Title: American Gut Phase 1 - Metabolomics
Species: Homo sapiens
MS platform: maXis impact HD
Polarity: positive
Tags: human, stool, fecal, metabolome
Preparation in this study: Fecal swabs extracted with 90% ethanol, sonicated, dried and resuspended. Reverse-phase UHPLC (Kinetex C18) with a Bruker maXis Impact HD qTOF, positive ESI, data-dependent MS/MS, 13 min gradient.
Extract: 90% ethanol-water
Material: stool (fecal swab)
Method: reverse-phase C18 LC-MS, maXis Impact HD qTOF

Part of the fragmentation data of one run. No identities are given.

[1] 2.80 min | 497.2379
495.2423 999
437.2377 125
497.2424 109
438.2417 22

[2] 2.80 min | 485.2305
482.2658 999
483.2680 331
423.2298 115
467.2190 49
424.2325 45
481.2595 38
180.1031 38
485.2294 32
295.1572 23
350.1952 23

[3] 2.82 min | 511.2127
509.2203 999
511.2141 186
451.2120 121
393.2121 36
452.2157 21
453.2123 21

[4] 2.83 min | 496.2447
496.2439 999
437.2369 669
438.2403 98
439.2418 26

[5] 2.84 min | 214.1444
126.0926 999
214.1451 963
83.0863 390
196.1285 148
197.1317 123
160.0814 82
168.1412 82
99.0766 73
96.0825 58
195.1229 58
179.1276 48
124.0775 46
198.1412 46
125.0972 39

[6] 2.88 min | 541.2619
539.2679 999
541.2637 361
481.2627 105
482.2630 55
539.1474 31

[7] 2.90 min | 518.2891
503.3077 999
89.0599 624
133.0871 580
177.1123 232
103.0402 187
504.3107 144
235.1190 83
87.0452 75
221.1385 71
147.0644 50
265.1626 49
191.0917 46
175.0963 39
131.0703 39

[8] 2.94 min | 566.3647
564.3597 999
547.3323 658
133.0868 392
89.0604 337
548.3347 178
177.1133 115
566.3672 67
221.1384 44
134.0895 39
549.3414 35
265.1674 28
131.0707 21
87.0454 21

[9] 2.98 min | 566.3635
564.3593 999
547.3320 687
133.0870 427
89.0601 387
548.3356 192
177.1135 100
566.3675 80
131.0716 38
549.3323 37
221.1367 37
265.1631 29
459.2761 27

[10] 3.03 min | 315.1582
315.1573 999
89.0607 82
188.1035 61
166.0940 50
207.0562 50
133.0868 44
240.1129 42
251.0816 41
293.1394 35
80.0608 34
249.1188 33
144.0782 30
177.1113 29
307.1795 28

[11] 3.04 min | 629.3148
627.3197 999
629.3158 583
569.3203 155
571.3220 39
242.9702 32
379.1914 27
395.8220 25
318.0170 24
570.3163 21
583.9684 21
173.9953 20

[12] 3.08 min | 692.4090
692.4097 999
675.3762 321
133.0885 204
177.1141 156
217.1033 127
676.3837 123
89.0581 121
131.0700 108
155.0690 104
689.3013 90
99.0432 81
377.0424 77
163.0245 71
182.0813 69

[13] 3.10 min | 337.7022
315.1575 999
89.0608 912
133.0849 804
144.0766 629
188.1023 486
210.1154 474
166.0896 382
177.1140 330
329.1982 302
277.0951 255
218.0982 251
163.0285 239
189.0424 203
329.6914 203

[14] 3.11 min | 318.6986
133.0870 999
89.0602 647
177.1132 441
155.0999 307
168.1073 137
80.0569 121
124.0776 117
146.0945 104
134.0886 99
87.0426 98
102.0676 86
111.0751 82
196.0950 77
107.0711 56

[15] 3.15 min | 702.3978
702.3972 999
699.4478 40
447.1287 23
700.7770 20
329.3321 17

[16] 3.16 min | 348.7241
89.0610 999
133.0851 981
177.1122 433
166.0897 257
144.0781 222
340.2160 159
347.1677 149
155.1020 130
221.1388 119
283.1820 95
80.0559 81
90.0649 79
134.0901 70
304.2543 67

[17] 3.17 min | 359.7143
89.0599 999
133.0857 622
188.1024 601
351.1997 524
144.0778 418
166.0898 301
351.7061 286
232.1317 217
210.1189 196
337.1683 173
177.1137 157
277.0926 106
329.1856 104
221.1401 96

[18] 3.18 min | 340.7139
89.0598 999
133.0868 678
177.1133 482
102.0666 270
124.0849 192
80.0524 177
155.0992 162
199.1286 152
146.0987 123
190.1203 65
325.1124 59
221.1339 54
339.1028 50
86.0952 47

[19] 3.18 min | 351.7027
133.0879 999
89.0608 964
144.0775 633
166.0891 586
232.1254 336
309.1894 297
177.1085 293
188.1019 207
333.1743 181
316.0620 164
323.2491 151
221.1453 146
245.0641 146
175.0963 142

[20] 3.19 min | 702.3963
702.3938 999
214.1272 29
257.1476 28
608.0974 25
699.4497 23
261.0377 22
605.5768 22
234.1017 21
433.2213 20
569.3226 20
220.0353 20
598.3047 20
244.1580 19
248.0498 19

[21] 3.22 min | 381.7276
89.0599 999
133.0858 506
373.2151 452
166.0921 375
188.1046 368
144.0776 363
177.1137 321
210.1179 200
232.1305 148
373.7092 124
251.0838 120
254.1391 113
277.0982 107
90.0632 99

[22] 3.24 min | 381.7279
89.0605 999
177.1160 538
133.0870 516
144.0790 322
166.0944 290
373.2146 260
188.1047 259
276.1575 251
210.1193 148
232.1266 137
284.1356 133
173.0833 110
199.0976 103
240.1148 101

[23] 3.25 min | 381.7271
133.0879 999
89.0589 978
188.1028 773
232.1318 407
210.1196 380
134.0878 303
144.0788 299
177.1120 285
254.1469 271
103.0400 226
116.0681 223
151.0671 209
277.0958 198
221.1360 167

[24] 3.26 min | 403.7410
89.0603 999
133.0869 931
166.0915 712
395.2206 665
188.1045 440
177.1140 402
232.1326 273
384.2408 268
210.1199 244
221.1373 212
395.7313 212
144.0772 211
243.1502 160
254.1431 150

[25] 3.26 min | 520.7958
512.2797 999
133.0885 811
512.7877 473
89.0610 466
501.2990 447
305.1576 379
217.1029 282
393.2078 255
501.7829 233
124.0907 218
371.1977 206
327.1312 199
111.0387 188
513.2922 184

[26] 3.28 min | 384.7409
89.0600 999
133.0871 739
177.1111 370
155.1016 289
102.0687 248
80.0555 235
221.1388 148
199.1283 101
146.0925 79
87.0459 69
124.0816 67
111.0740 55
243.1538 49
283.1679 38

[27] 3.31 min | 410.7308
133.0850 999
409.1560 599
103.0409 561
195.0978 511
188.1090 359
173.1263 253
219.1317 253
89.0602 239
409.2232 230
177.1137 221
389.1926 207
221.1464 180
253.1215 180
86.0677 166

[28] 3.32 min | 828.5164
828.5220 999
133.0870 605
89.0597 373
177.1148 211
221.1405 134
825.4081 124
117.0904 114
813.5032 91
222.1026 71
811.5072 69
173.1364 61
175.1021 56
131.0686 54
472.2347 54

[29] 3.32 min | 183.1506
156.1379 999
183.1501 506
159.9693 196
113.9647 149
131.9671 97
125.0647 91
97.9676 78
160.9292 65
141.9624 60
178.9971 60
122.0952 44
157.1416 44

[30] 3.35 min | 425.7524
133.0871 999
89.0598 958
166.0919 579
188.1039 575
144.0773 388
417.2415 309
177.1144 229
210.1185 229
235.1160 186
283.1773 184
221.1364 175
155.1003 173
80.0554 159
406.2436 154

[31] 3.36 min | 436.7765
89.0604 999
133.0870 698
435.2221 563
177.1125 484
166.0898 272
188.1043 269
155.1010 263
210.1169 220
428.2625 172
87.0451 171
102.0696 162
221.1414 147
199.1266 110
265.1579 85

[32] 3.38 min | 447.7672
89.0605 999
133.0867 713
439.2542 422
177.1139 354
221.1397 270
436.7816 262
439.7561 253
166.0925 234
276.1551 200
144.0771 174
210.1153 173
254.1442 165
428.2651 164
232.1319 144

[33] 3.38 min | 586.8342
578.3206 999
133.0867 941
89.0606 745
578.8209 717
481.2566 383
567.8379 289
177.1156 279
437.2361 270
576.3500 248
375.2003 234
579.3258 226
393.2118 220
99.0474 188
221.1376 188

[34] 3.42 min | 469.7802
89.0608 999
461.2638 768
133.0860 680
232.1290 438
177.1119 387
166.0925 288
458.7895 275
221.1358 254
254.1396 247
144.0791 225
276.1609 178
450.2823 146
188.1016 143
461.7604 120

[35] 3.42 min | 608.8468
600.3355 999
89.0597 760
133.0876 726
608.8402 542
600.8357 483
437.2388 343
177.1119 305
589.3450 288
589.8462 246
481.2621 229
393.2155 226
597.8613 213
87.0452 211
601.3409 192

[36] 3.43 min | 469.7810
89.0606 999
133.0880 551
188.1028 330
166.0926 219
177.1117 219
221.1382 198
469.7803 178
461.2715 170
144.0775 163
210.1212 126
254.1426 122
178.1156 115
155.0983 110
461.7736 104

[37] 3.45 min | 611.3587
89.0607 999
133.0861 692
177.1127 313
331.1744 274
327.2019 215
239.1462 214
155.0701 212
283.1770 185
600.3351 183
608.8257 179
481.2638 173
608.3192 164
243.1220 156
195.1198 147

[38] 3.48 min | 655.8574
655.8538 999
644.3649 471
652.8685 408
89.0605 343
133.0874 332
644.8671 233
653.3548 164
652.3486 156
437.2327 154
653.8793 139
645.3638 130
177.1138 126
349.1840 100
419.2216 70

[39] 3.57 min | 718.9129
89.0605 999
718.9122 979
710.4008 394
710.9115 301
133.0882 292
177.1124 286
221.1342 266
707.9252 266
393.2097 233
711.4010 204
481.2653 202
283.1689 199
716.9501 195
525.2927 188

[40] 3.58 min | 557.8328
557.8334 999
133.0862 799
89.0607 730
549.3220 625
549.8234 377
546.8395 361
232.1293 225
144.0786 215
221.1392 203
550.3234 200
177.1124 199
166.0920 193
254.1446 146
298.1773 145

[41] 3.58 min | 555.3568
133.0869 999
89.0603 902
177.1127 501
549.3189 443
546.8434 341
232.1321 335
547.3494 265
144.0786 231
538.3250 229
210.1201 228
555.3580 196
166.0915 181
221.1380 168
549.8185 155

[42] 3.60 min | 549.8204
133.0881 999
89.0599 771
177.1142 732
166.0913 253
144.0772 226
221.1368 198
188.1025 183
309.1889 175
232.1300 160
124.0813 155
210.1107 147
265.1709 126
546.8490 126
254.1372 125

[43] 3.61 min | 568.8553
133.0867 999
89.0607 997
177.1112 709
567.3007 470
166.0901 210
232.1285 207
188.1040 180
221.1351 180
243.1526 167
199.1255 152
265.1659 145
144.0789 128
566.2711 125
124.0822 124

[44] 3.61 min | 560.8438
133.0868 999
177.1126 863
89.0604 740
155.0998 332
221.1389 283
199.1284 167
175.0965 140
193.0477 128
557.8370 126
549.3235 119
102.0682 112
309.1926 109
131.0700 108
265.1670 108

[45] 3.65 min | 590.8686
133.0874 999
89.0612 820
177.1141 618
166.0907 228
589.3109 227
221.1390 204
199.1282 153
353.2228 121
582.3549 118
210.1219 117
102.0686 115
232.1332 109
276.1558 106
188.1039 87

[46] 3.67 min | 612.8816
611.3422 999
468.2505 899
593.3311 528
344.1730 459
469.2535 354
89.0605 236
133.0850 208
177.1129 203
594.3374 191
343.1665 189
301.1554 138
285.1610 118
221.1392 96
329.1489 87

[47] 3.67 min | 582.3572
89.0591 999
133.0870 909
177.1135 623
199.1284 517
221.1400 428
80.0541 231
155.0997 223
124.0854 208
579.3553 152
178.1241 145
131.0678 115
580.3516 107
243.1537 98
265.1644 90

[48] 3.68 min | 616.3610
89.0618 999
133.0863 956
177.1132 513
247.9335 247
613.3459 246
243.9425 224
188.1049 218
246.9224 200
595.3459 198
232.1255 189
254.1432 180
221.1382 177
267.9394 177
289.9445 177

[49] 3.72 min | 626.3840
623.0317 999
624.0339 311
133.0870 275
89.0601 158
177.1133 139
199.1278 101
221.1390 96
541.0095 88
243.1565 69
622.0266 62
155.0981 57
289.9423 56
265.1649 54
559.0193 51

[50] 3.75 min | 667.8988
667.8980 999
133.0867 992
89.0594 726
177.1131 702
665.4277 422
665.9144 269
265.1707 164
659.8820 161
656.9095 156
254.1410 142
657.9066 131
243.1507 127
221.1385 120
117.0933 118

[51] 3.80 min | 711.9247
711.9272 999
133.0869 804
89.0601 589
177.1143 520
709.9447 370
709.4457 347
221.1377 290
309.1906 232
700.9272 223
703.9100 212
703.4053 152
180.1052 115
199.1287 111
124.0846 100

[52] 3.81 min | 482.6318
133.0854 999
89.0603 875
177.1137 690
188.1041 465
155.1025 397
144.0748 223
124.0805 187
146.0942 179
221.1373 160
199.1256 150
243.1517 150
210.1167 148
254.1441 136
80.0558 132

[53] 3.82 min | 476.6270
89.0602 999
133.0856 754
155.1003 543
124.0800 350
177.1127 320
102.0682 279
146.0937 177
80.0553 128
87.0463 102
221.1416 101
178.1177 91
243.1615 82
190.1254 80
90.0647 65

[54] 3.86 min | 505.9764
133.0870 999
177.1131 987
89.0608 644
155.0995 350
221.1404 290
80.0554 277
124.0806 253
166.0917 229
199.1282 163
102.0693 161
87.0448 160
146.0942 130
134.0923 96
111.0751 86

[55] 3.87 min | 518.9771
133.0867 999
177.1136 611
89.0606 574
155.1011 329
166.0901 233
124.0834 158
199.1264 156
210.1188 135
102.0690 134
254.1460 130
188.1049 126
144.0774 113
87.0438 104
146.0952 90

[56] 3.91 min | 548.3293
133.0869 999
177.1143 721
89.0607 590
146.0950 331
199.1296 316
124.0839 238
144.0751 223
87.0454 147
221.1146 138
265.1698 135
90.0627 129
221.1402 129
546.3458 126
210.1174 124

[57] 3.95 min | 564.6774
133.0870 999
177.1140 744
89.0596 582
199.1260 275
155.0996 274
221.1401 271
124.0829 269
102.0688 187
265.1623 185
243.1487 169
146.0952 120
168.1062 113
134.0908 100
87.0450 94

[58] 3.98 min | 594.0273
133.0867 999
221.1404 830
89.0599 496
177.1114 353
124.0819 315
470.2686 289
117.0930 241
155.0995 241
80.0550 219
300.1836 198
265.1689 188
345.1814 188
90.0637 150
102.0682 145

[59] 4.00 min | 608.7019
133.0872 999
89.0601 612
221.1396 385
177.1148 294
102.0720 273
303.1390 250
301.1575 248
243.1522 207
180.1016 152
124.0823 137
319.1739 132
164.1031 123
210.1251 109
232.1278 102

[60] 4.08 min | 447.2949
428.3165 999
447.2943 532
429.3207 332
430.3255 163
128.0710 63
431.3307 51
430.2722 43
314.6602 26
307.1340 23
177.0911 23
370.0298 22
161.1311 21
95.0795 20

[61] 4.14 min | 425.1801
425.1740 999
117.0917 561
423.1985 210
265.0978 131
176.1410 127
214.0635 124
145.0620 121
175.1274 121
99.0799 107
189.1189 107
300.1345 107
224.1298 103
248.1464 103
212.1172 96

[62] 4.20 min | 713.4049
339.1965 999
357.2009 819
225.1277 306
311.2040 290
293.1909 178
177.1347 144
265.1646 139
340.2085 139
137.0978 136
189.1305 133
358.2086 128
253.1640 120
654.2861 110
218.0826 105

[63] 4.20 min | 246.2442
246.2445 999
124.0884 194
178.0812 115
147.0891 87
88.0763 73
202.2194 73
123.1211 62
173.0206 62
203.8862 56
181.0558 51
227.1777 51

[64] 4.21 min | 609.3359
180.1036 999
253.1425 385
89.0603 271
589.3091 232
464.2169 184
609.3338 173
604.8591 154
301.1563 151
199.1320 142
607.2991 140
306.1931 131
177.1148 128
305.1504 128
207.7826 114

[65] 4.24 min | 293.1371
293.1384 999
233.1093 107
215.1239 102
125.1007 88
132.0898 83
95.0822 80
119.8817 80
183.0390 77
229.0143 74
265.1254 72
291.0860 72
137.0593 69
261.1865 69
250.0948 63

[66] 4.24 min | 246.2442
246.2443 999
124.0882 192
106.0887 152
228.2319 137
189.1062 81
225.0920 71
218.0717 68
120.0757 56

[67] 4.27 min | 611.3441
168.1046 999
293.1885 904
611.3504 554
150.0910 454
275.1762 323
609.3412 219
133.0873 171
108.0814 161
334.1826 155
465.2400 137
349.2446 134
153.0560 131
591.3126 125
608.3091 125

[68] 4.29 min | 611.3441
293.1875 999
168.1041 804
611.3483 734
150.0922 570
275.1700 273
294.1834 196
180.1055 103
276.1758 97
233.1702 85
593.3278 80
199.1388 69
87.0468 67
591.3224 61
80.0564 59

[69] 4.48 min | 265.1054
265.1061 999
237.1025 154
135.1168 77
240.8909 77
132.1000 73
97.0688 68
244.1388 60
157.0231 51
263.1766 51
205.0263 49
184.0091 34

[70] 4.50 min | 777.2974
777.2898 999
386.0922 115
180.1078 104
479.2402 104
177.1659 94
315.1659 91
385.0906 91
221.0994 86
292.1256 86
345.1838 86
760.8267 83
157.0847 81
419.2268 78
737.4389 78

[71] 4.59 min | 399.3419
397.1867 999
133.9720 807
397.2382 769
383.2962 749
253.2080 691
177.1233 673
211.1477 653
241.1163 653
376.9965 653
134.9971 634
377.9977 615
121.1001 577
245.1707 577
261.9855 557

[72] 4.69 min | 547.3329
422.2502 999
255.1504 590
423.2504 497
215.1566 239
544.9306 205
545.3433 200
363.2336 190
334.1912 171
455.2061 166
294.2110 161
405.1769 161
273.1700 156
332.1814 156
464.2535 151

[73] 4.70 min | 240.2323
240.2344 999
142.1596 204
227.1175 198
183.1740 133
143.0531 114
133.1025 94
197.8711 88
113.0969 78
209.1575 71
163.0734 65
183.0718 65
169.0502 55

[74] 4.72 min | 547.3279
547.3313 999
422.2458 948
255.1502 264
545.3091 251
423.2455 243
424.2475 145
256.1537 114
271.1470 91
334.1887 73
349.2098 70
211.1234 66
133.0864 65
362.2240 62
411.2477 61

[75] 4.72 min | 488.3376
488.3420 999
428.3130 537
271.2066 285
381.2841 225
410.3036 171
429.3177 166
215.1874 128
227.1019 126
435.2071 123
161.1312 120
149.0946 106
471.3233 103
121.0645 100
400.9878 97

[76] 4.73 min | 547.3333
547.3311 999
422.2453 665
255.1496 467
423.2452 189
362.2254 98
319.1716 86
422.1978 75
545.2849 75
212.1245 65
334.1956 61
211.1166 55
215.1424 55
227.1147 55
394.2122 51

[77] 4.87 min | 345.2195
345.2154 999
285.1939 206
219.0761 204
216.0634 132
123.0531 123
286.1954 119
184.0742 103
199.0871 101
343.2607 92
275.2110 85
318.2005 85
160.0640 76
299.2728 76
198.0979 69

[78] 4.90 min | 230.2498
230.2489 999
212.2359 116
159.1128 76
145.1090 66
85.0656 64
175.1889 61
216.0952 61
85.1025 50
109.0994 50

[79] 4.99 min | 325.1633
325.1663 999
161.0930 195
323.1907 178
265.1414 169
120.0408 121
93.0699 109
120.0896 92
313.1674 92
156.0899 89
301.6831 86
83.0497 83
207.2154 83
263.1717 83
323.1390 80

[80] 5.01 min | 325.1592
325.1619 999
323.1786 534
123.1143 213
263.1635 168
265.1402 105
191.1064 91
209.2039 91
205.1616 89
222.1172 81
199.0089 77
81.0725 74
243.1607 65
266.1400 65
197.0760 60

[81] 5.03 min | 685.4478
343.2285 999
269.1919 275
344.2344 267
121.0647 244
297.2203 167
325.2182 151
343.1354 121
307.2042 94
135.0818 75
89.0629 67
177.1308 67
270.1951 57
307.8466 49
683.3222 49

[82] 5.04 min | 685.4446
343.2273 999
344.2338 276
269.1934 143
297.2222 138
121.0673 117
325.2163 83
135.1177 67
267.1709 62
135.0821 61
298.2285 56
343.1370 55
307.2203 50
330.1472 50
175.1095 47

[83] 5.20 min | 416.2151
119.0862 999
135.0800 183
120.0889 168
414.3383 103
133.0643 46
281.1403 41
117.0693 40
391.1462 39
136.0878 29
373.1410 28
222.1538 25
239.1642 24
409.1628 24
235.1623 22

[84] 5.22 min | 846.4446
415.2124 999
119.0885 589
437.1984 448
432.2419 419
135.0796 306
416.2160 300
218.1285 145
151.0836 129
230.2530 123
241.1496 123
433.2233 120
546.3041 117
387.2473 113
117.0545 110

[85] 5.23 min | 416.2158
119.0860 999
414.3363 124
135.0817 113
120.0885 86
147.0688 56
391.1541 44
271.2130 39
133.0666 29
136.0840 29
412.2047 29
414.3026 26
281.1436 25
332.3251 23
87.0484 22

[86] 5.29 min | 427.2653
285.2440 999
286.2463 266
365.2105 171
155.0137 153
408.2522 141
254.2539 84
427.2705 60
409.2604 59
366.2090 53
211.2183 50
198.0490 46
95.0853 42
425.2572 40
151.1095 35

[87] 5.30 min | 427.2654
285.2439 999
286.2472 283
408.2493 142
365.2097 110
216.0622 65
425.2317 52
409.2452 50
155.0139 46
198.0565 43
142.0239 42
409.2740 39
415.1889 39
135.0848 37
421.1407 37

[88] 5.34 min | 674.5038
674.5090 999
175.1311 417
657.4731 379
357.1432 285
117.0861 241
652.9950 241
322.2421 230
463.2349 220
131.0722 214
582.7112 214
671.3670 198
567.6482 192
260.1747 187
239.2201 181

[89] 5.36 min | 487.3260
487.3272 999
444.1531 165
419.1826 149
353.2323 142
175.1525 139
408.1245 121
135.1169 116
233.1922 108
421.1318 98
426.1989 98
437.1899 93
442.1605 93
457.1286 93
215.1404 88

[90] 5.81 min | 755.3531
755.3526 999
753.3684 903
693.3522 184
695.3212 184
696.3266 163
752.3716 157
128.0617 127
635.3112 125
574.3198 107
453.2617 104
633.3287 104
513.2724 100
694.3526 100
133.0863 98

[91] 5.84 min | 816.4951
476.2737 999
433.2335 698
477.2758 186
813.3894 186
434.2427 126
313.2755 108
89.0593 102
415.2200 81
341.2487 80
454.3119 78
673.0451 64
755.3743 64
134.0904 61
241.1596 59
